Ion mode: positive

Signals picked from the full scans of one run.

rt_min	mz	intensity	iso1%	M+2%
0.12	298.872	1.3e1	-	-
0.14	117.966	3.0e1	-	-
0.14	138.983	1.7e1	-	-
0.15	102.973	7.4e0	-	-
0.17	182.973	2.3e1	-	-
0.19	159.971	8.1e0	-	-
0.19	381.862	6.1e0	-	-
0.20	137.976	2.5e1	-	-
0.20	100.969	1.9e1	-	-
0.20	130.973	1.8e1	-	-
0.20	108.969	1.4e1	-	-
0.20	186.005	1.1e1	-	-
0.22	174.977	5.1e0	-	-
0.22	127.977	5.1e0	-	-
0.22	101.517	4.1e0	-	-
0.24	250.875	8.1e0	-	-
0.24	224.086	4.1e0	-	-
0.26	116.982	6.1e0	-	-
0.27	117.943	1.1e1	-	-
0.29	125.977	1.9e1	-	-
0.29	133.985	1.4e1	-	-
0.29	161.981	1.1e1	-	-
0.29	179.079	8.1e0	-	-
0.31	223.079	1.2e1	-	-
0.34	108.966	9.2e0	-	-
0.34	116.956	6.4e0	-	-
0.34	119.964	4.1e0	-	-
0.36	128.960	1.9e1	-	-
0.36	100.018	9.1e0	-	-
0.36	243.900	5.1e0	-	-
0.37	410.796	8.1e0	-	-
0.41	114.967	3.2e1	-	-
0.41	125.974	1.8e1	-	-
0.41	144.973	1.5e1	-	-
0.41	102.976	1.2e1	-	-
0.43	156.977	1.3e1	-	-
0.43	101.513	8.1e0	-	-
0.43	257.851	6.1e0	-	-
0.44	406.798	1.2e1	-	-
0.44	299.103	1.0e1	-	-
0.44	113.946	8.1e0	-	-
0.44	101.017	6.1e0	-	-
0.46	153.973	5.1e0	-	-
0.48	298.875	1.1e1	-	-
0.48	133.986	1.0e1	-	-
0.48	163.981	7.1e0	-	-
0.48	124.963	7.1e0	-	-
0.48	183.979	6.1e0	-	-
0.48	135.981	5.1e0	-	-
0.49	137.974	2.4e1	-	-
0.49	117.943	2.0e1	-	-
0.49	300.887	1.3e1	-	-
0.49	149.959	9.1e0	-	-
0.53	117.971	2.4e1	-	-
0.53	146.965	1.4e1	-	-
0.53	223.078	1.3e1	-	-
0.53	155.983	9.1e0	-	-
0.53	263.898	7.1e0	-	-
0.53	195.933	6.1e0	-	-
0.54	128.041	6.1e0	-	-
0.56	380.868	9.1e0	-	-
0.56	126.978	9.1e0	-	-
0.58	297.099	2.9e1	-	-
0.58	443.782	7.1e0	-	-
0.60	103.969	1.5e1	-	-
0.61	140.962	2.0e1	-	-
0.61	113.972	1.6e1	-	-
0.61	301.870	8.1e0	-	-
0.61	221.102	6.6e0	-	-
0.61	211.443	6.1e0	-	-
0.61	411.811	5.1e0	-	-
0.61	101.016	4.1e0	-	-
0.63	298.107	1.2e1	-	-
0.65	159.975	8.1e0	-	-
0.65	195.928	7.9e0	-	-
0.66	281.072	2.4e1	-	-
0.66	179.007	9.1e0	-	-
0.66	112.963	8.1e0	-	-
0.66	339.831	8.1e0	-	-
0.66	381.873	7.1e0	-	-
1.00	498.020	2.6e1	-	-
1.04	603.108	3.0e1	-	-
1.04	362.112	2.6e1	-	-
1.04	607.112	2.5e1	-	-
1.04	231.003	2.4e1	-	-
1.05	110.017	1.2e1	-	-
1.05	126.980	1.2e1	-	-
1.07	226.033	1.5e1	-	-
1.09	718.062	2.6e1	-	-
1.11	383.019	2.0e1	-	-
1.12	356.077	2.1e1	-	-
1.12	244.038	1.5e1	-	-
1.14	187.994	2.6e1	-	-
1.14	133.066	1.5e1	-	-
1.14	175.031	1.3e1	-	-
1.14	221.091	1.0e1	-	-
1.16	250.989	2.0e1	-	-
1.16	190.965	1.5e1	-	-
1.16	233.000	1.1e1	-	-
1.17	429.036	3.1e1	-	-
1.17	179.061	3.0e1	-	-
1.17	333.980	2.3e1	-	-
1.17	657.958	2.2e1	-	-
1.17	656.959	2.1e1	-	-
1.17	140.002	1.5e1	-	-
1.17	655.949	1.4e1	-	-
1.17	532.916	1.1e1	-	-
1.19	229.981	2.4e1	-	-
1.19	327.987	1.9e1	-	-
1.19	161.055	1.9e1	-	-
1.19	298.108	1.8e1	-	-
1.19	452.873	1.6e1	-	-
1.19	293.026	1.6e1	-	-
1.19	192.964	1.0e1	-	-
1.19	207.061	1.0e1	-	-
1.21	185.981	1.8e1	-	-
1.21	536.922	1.7e1	-	-
1.21	366.118	1.4e1	-	-
1.22	169.987	2.4e1	-	-
1.22	238.967	1.9e1	-	-
1.22	288.934	7.2e0	-	-
1.24	154.975	1.6e1	-	-
1.24	343.012	1.4e1	-	-
1.24	103.967	1.1e1	-	-
1.28	100.513	1.3e1	-	-
1.29	128.960	1.5e1	-	-
1.29	228.003	1.1e1	-	-
1.31	243.990	3.0e1	-	-
1.31	142.995	2.5e1	-	-
1.31	147.040	7.2e0	-	-
1.33	186.992	2.6e1	-	-
1.34	381.017	1.5e1	-	-
1.34	138.983	8.8e0	-	-
1.36	116.083	1.3e1	-	-
1.36	320.006	9.1e0	-	-
1.38	281.070	2.7e1	-	-
1.38	192.979	2.5e1	-	-
1.38	350.123	2.0e1	-	-
1.38	127.052	1.3e1	-	-
1.38	101.030	1.0e1	-	-
1.39	279.047	2.0e1	-	-
1.39	235.012	1.7e1	-	-
1.39	192.975	1.6e1	-	-
1.41	114.967	1.9e1	-	-
1.41	501.063	1.8e1	-	-
1.41	161.052	1.3e1	-	-
1.41	366.126	1.2e1	-	-
1.41	113.972	9.1e0	-	-
1.43	327.008	2.1e1	-	-
1.43	245.988	1.9e1	-	-
1.43	100.515	1.4e1	-	-
1.43	280.994	1.0e1	-	-
1.45	142.999	1.6e1	-	-
1.46	100.966	8.8e0	-	-
1.48	172.989	3.2e1	-	-
1.50	203.068	2.2e1	-	-
1.50	157.022	2.1e1	-	-
1.50	457.026	8.6e0	-	-
1.51	425.131	1.7e1	-	-
1.51	140.967	9.7e0	-	-
1.51	221.105	7.6e0	-	-
1.53	320.112	1.7e1	-	-
1.55	970.052	3.0e1	-	-
1.55	855.120	1.2e1	-	-
1.56	464.995	3.2e1	-	-
1.56	769.016	2.3e1	-	-
1.56	145.059	2.3e1	-	-
1.56	493.010	2.1e1	-	-
1.56	114.047	1.4e1	-	-
1.58	720.068	3.3e1	-	-
1.58	253.978	2.4e1	-	-
1.58	127.049	2.2e1	-	-
1.58	714.113	2.0e1	-	-
1.58	295.005	1.6e1	-	-
1.58	499.995	1.5e1	-	-
1.58	158.971	1.4e1	-	-
1.58	641.071	1.4e1	-	-
1.60	456.153	2.9e1	-	-
1.62	293.015	2.8e1	-	-
1.65	247.059	2.5e1	-	-
1.65	115.044	1.7e1	-	-
1.65	157.987	1.5e1	-	-
1.65	157.027	1.4e1	-	-
1.67	141.008	2.8e1	-	-
1.67	327.996	2.1e1	-	-
1.67	224.085	1.3e1	-	-
1.68	415.022	2.2e1	-	-
1.68	281.072	2.2e1	-	-
1.68	452.886	1.5e1	-	-
1.68	367.116	1.4e1	-	-
1.68	131.065	1.3e1	-	-
1.68	256.124	1.1e1	-	-
1.68	128.042	8.1e0	-	-
1.70	211.978	3.1e1	-	-
1.70	186.989	2.4e1	-	-
1.70	399.017	1.9e1	-	-
1.70	179.078	1.0e1	-	-
1.72	115.047	1.8e1	-	-
1.72	233.045	1.8e1	-	-
1.72	344.999	1.5e1	-	-
1.72	450.879	1.4e1	-	-
1.72	117.965	1.3e1	-	-
1.72	298.025	9.1e0	-	-
1.72	104.115	9.1e0	-	-
1.72	226.982	6.1e0	-	-
1.73	117.028	2.9e1	-	-
1.73	223.076	1.8e1	-	-
1.73	101.032	9.1e0	-	-
1.73	282.067	9.1e0	-	-
1.73	128.955	7.1e0	-	-
1.75	224.989	2.7e1	-	-
1.75	217.975	2.3e1	-	-
1.75	408.130	2.1e1	-	-
1.77	252.985	2.1e1	-	-
1.77	157.024	1.4e1	-	-
1.79	259.980	1.4e1	-	-
1.79	114.965	1.2e1	-	-
1.80	140.001	2.5e1	-	-
1.80	442.131	9.1e0	-	-
1.82	117.968	2.2e1	-	-
1.82	137.972	1.9e1	-	-
1.82	146.071	1.3e1	-	-
1.82	103.971	1.2e1	-	-
1.85	196.057	1.5e1	-	-
1.85	298.108	1.3e1	-	-
1.87	130.974	1.3e1	-	-
1.90	371.044	9.1e0	-	-
1.92	191.064	3.3e1	-	-
1.92	454.135	2.1e1	-	-
1.92	161.978	9.1e0	-	-
1.94	328.150	2.6e1	-	-
1.94	512.014	1.6e1	-	-
1.94	422.900	1.1e1	-	-
1.96	158.016	7.1e0	-	-
1.99	146.074	1.3e1	-	-
1.99	267.995	9.1e0	-	-
2.01	454.140	2.9e1	-	-
2.01	143.003	1.8e1	-	-
2.01	113.975	1.4e1	-	-
2.01	685.216	8.1e0	-	-
2.02	124.969	7.6e0	-	-
2.04	426.145	3.0e1	-	-
2.04	127.049	1.3e1	-	-
2.04	179.006	9.1e0	-	-
2.04	126.976	8.0e0	-	-
2.04	298.108	7.1e0	-	-
2.06	223.082	1.5e1	-	-
2.06	484.152	1.4e1	-	-
2.06	102.130	6.1e0	-	-
2.09	138.988	3.2e1	-	-
2.09	241.170	2.2e1	-	-
2.09	114.968	2.1e1	-	-
2.11	137.972	2.3e1	-	-
2.11	161.982	8.7e0	-	-
2.11	113.946	7.1e0	-	-
2.11	108.522	6.1e0	-	-
2.14	247.979	1.1e1	-	-
2.14	215.976	1.1e1	-	-
2.14	135.981	9.1e0	-	-
2.16	139.997	3.0e1	-	-
2.16	514.151	1.7e1	-	-
2.16	425.118	1.2e1	-	-
2.18	378.123	1.9e1	-	-
2.18	101.016	1.2e1	-	-
2.18	108.968	1.2e1	-	-
2.18	439.145	9.1e0	-	-
2.18	343.835	5.9e0	-	-
2.19	382.861	1.1e1	-	-
2.21	156.977	7.1e0	-	-
2.24	281.069	1.7e1	-	-
2.24	135.976	1.0e1	-	-
2.24	146.973	7.1e0	-	-
2.26	145.059	2.4e1	-	-
2.26	126.981	1.2e1	-	-
2.26	373.027	1.0e1	-	-
2.28	145.063	1.3e1	-	-
2.30	154.978	3.3e1	-	-
2.30	239.002	2.0e1	-	-
2.30	185.991	1.9e1	-	-
2.30	119.965	1.1e1	-	-
2.30	129.986	1.0e1	-	-
2.30	386.855	7.1e0	-	-
2.31	130.977	1.5e1	-	-
2.31	484.153	1.3e1	-	-
2.31	304.867	5.1e0	-	-
2.31	185.938	4.1e0	-	-
2.33	114.973	1.9e1	-	-
2.33	380.869	1.0e1	-	-
2.33	144.973	9.1e0	-	-
2.33	110.984	7.5e0	-	-
2.35	139.999	3.3e1	-	-
2.35	308.110	2.0e1	-	-
2.35	113.947	6.1e0	-	-
2.35	148.067	5.8e0	-	-
2.36	101.014	1.4e1	-	-
2.38	100.963	1.3e1	-	-
2.38	108.520	7.1e0	-	-
2.40	443.070	6.2e0	-	-
2.41	248.003	3.2e1	-	-
2.41	148.071	2.3e1	-	-
2.41	119.969	1.2e1	-	-
2.41	168.057	1.0e1	-	-
2.43	138.990	3.0e1	-	-
2.43	133.986	2.1e1	-	-
2.43	179.007	1.1e1	-	-
2.45	142.998	1.8e1	-	-
2.47	385.861	9.1e0	-	-
2.48	267.914	1.7e1	-	-
2.48	311.064	9.1e0	-	-
2.50	103.973	8.1e0	-	-
2.52	128.961	1.7e1	-	-
2.52	424.126	9.1e0	-	-
2.53	114.981	1.6e1	-	-
2.53	382.854	9.1e0	-	-
2.55	116.961	4.1e0	-	-
2.57	100.965	1.6e1	-	-
2.57	112.964	7.4e0	-	-
2.60	146.070	1.4e1	-	-
2.62	182.978	2.6e1	-	-
2.62	465.998	2.6e1	-	-
2.62	236.966	1.1e1	-	-
2.64	163.991	2.7e1	-	-
2.67	664.208	2.0e1	-	-
2.67	130.055	6.1e0	-	-
2.67	272.888	5.1e0	-	-
2.69	153.969	7.1e0	-	-
2.69	299.875	4.1e0	-	-
2.70	161.985	9.1e0	-	-
2.70	102.514	8.1e0	-	-
2.72	135.981	1.4e1	-	-
2.72	128.041	6.1e0	-	-
2.72	319.161	5.5e0	-	-
2.72	149.037	5.1e0	-	-
2.72	157.009	4.1e0	-	-
2.74	100.970	9.1e0	-	-
2.74	503.985	4.1e0	-	-
2.75	100.965	1.6e1	-	-
2.75	380.862	1.2e1	-	-
2.75	159.981	9.1e0	-	-
2.77	125.974	2.0e1	-	-
2.77	176.976	1.1e1	-	-
2.77	116.979	1.1e1	-	-
2.77	111.023	7.2e0	-	-
2.77	108.524	7.1e0	-	-
2.77	155.981	7.1e0	-	-
2.79	281.067	2.4e1	-	-
2.79	128.963	1.8e1	-	-
2.82	137.975	2.4e1	-	-
2.82	110.986	9.1e0	-	-
2.84	140.962	3.0e1	-	-
2.86	125.971	2.2e1	-	-
2.86	265.003	2.0e1	-	-
2.87	145.060	2.1e1	-	-
2.87	297.103	2.0e1	-	-
2.87	127.049	1.5e1	-	-
2.87	101.105	9.1e0	-	-
2.89	100.018	2.7e1	-	-
2.89	146.073	7.8e0	-	-
2.91	137.971	2.6e1	-	-
2.91	128.959	1.5e1	-	-
2.92	119.968	1.3e1	-	-
2.94	100.962	1.1e1	-	-
2.94	102.966	5.2e0	-	-
2.96	125.975	2.2e1	-	-
2.96	147.964	1.5e1	-	-
2.96	113.949	9.3e0	-	-
2.98	113.972	2.7e1	-	-
2.98	118.965	5.6e0	-	-
2.99	159.975	1.8e1	-	-
2.99	127.086	5.1e0	-	-
2.99	102.512	5.1e0	-	-
2.99	111.976	4.1e0	-	-
3.03	154.977	3.1e1	-	-
3.03	307.097	1.1e1	-	-
3.04	176.983	5.1e0	-	-
3.06	133.984	2.9e1	-	-
3.06	139.997	2.6e1	-	-
3.06	130.978	1.9e1	-	-
3.09	380.858	1.6e1	-	-
3.09	111.026	1.4e1	-	-
3.13	196.062	2.9e1	-	-
3.13	127.045	1.1e1	-	-
3.15	768.016	2.9e1	-	-
3.15	393.177	1.2e1	-	-
3.16	146.070	2.0e1	-	-
3.20	494.006	2.1e1	-	-
3.23	119.967	9.1e0	-	-
3.23	103.972	6.1e0	-	-
3.25	121.037	3.2e1	-	-
3.26	140.959	2.6e1	-	-
3.26	101.514	2.1e1	-	-
3.26	178.998	1.1e1	-	-
3.28	137.974	3.2e1	-	-
3.28	297.102	2.1e1	-	-
3.28	135.979	1.1e1	-	-
3.28	108.521	8.1e0	-	-
3.28	128.039	6.1e0	-	-
3.30	154.980	3.0e1	-	-
3.30	139.998	2.8e1	-	-
3.30	125.975	1.9e1	-	-
